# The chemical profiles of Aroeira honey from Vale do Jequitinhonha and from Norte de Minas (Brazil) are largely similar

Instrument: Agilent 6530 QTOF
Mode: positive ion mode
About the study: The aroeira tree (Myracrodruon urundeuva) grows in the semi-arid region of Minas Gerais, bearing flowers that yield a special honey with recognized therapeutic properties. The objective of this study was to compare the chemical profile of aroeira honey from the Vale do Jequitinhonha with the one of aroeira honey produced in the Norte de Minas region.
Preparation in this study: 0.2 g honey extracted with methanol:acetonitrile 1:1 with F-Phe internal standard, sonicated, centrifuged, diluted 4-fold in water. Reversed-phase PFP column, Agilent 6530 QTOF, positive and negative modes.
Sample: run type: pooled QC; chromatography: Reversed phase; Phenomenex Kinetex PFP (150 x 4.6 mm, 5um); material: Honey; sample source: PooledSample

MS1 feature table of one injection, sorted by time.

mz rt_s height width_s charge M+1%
323.161 480 3.5e3 4 - -
149.058 480 2.9e3 11 - -
310.129 480 2.1e3 14 - -
255.098 481 1.3e3 3 - -
135.118 481 1.3e3 5 - -
121.029 481 3.6e3 6 - -
254.093 482 3.9e3 4 - -
315.157 482 3.3e3 3 - -
296.149 482 1.8e3 12 - -
305.153 482 1.7e3 6 - -
314.160 482 1.6e3 14 - -
363.116 482 1.5e3 19 - -
330.183 482 1.4e3 4 - -
329.173 482 3.3e3 14 - -
378.121 482 1.7e3 4 - -
279.160 482 1.5e3 18 - -
334.108 482 1.3e3 6 - -
302.197 483 2.2e3 5 - -
134.893 483 1.8e3 14 - -
273.185 483 1.7e3 19 - -
303.144 483 1.5e3 15 - -
287.114 483 1.2e3 5 - -
273.220 483 1.2e3 6 - -
545.125 483 1.1e3 4 - -
297.240 483 3.5e3 18 1 30
228.102 483 2.2e3 4 - -
289.090 483 1.4e3 10 - -
325.272 483 1.3e3 27 - -
216.978 483 1.2e3 6 - -
349.096 483 1.1e3 4 - -
309.099 484 3.8e3 7 - -
217.105 484 2.0e3 41 - -
382.152 484 1.9e3 5 - -
353.302 484 1.7e3 9 - -
165.054 484 1.6e3 5 - -
281.102 484 1.1e3 5 - -
299.162 484 1.1e3 8 - -
175.919 484 1.4e3 2 - -
383.075 484 1.1e3 7 - -
469.133 485 1.9e3 4 - -
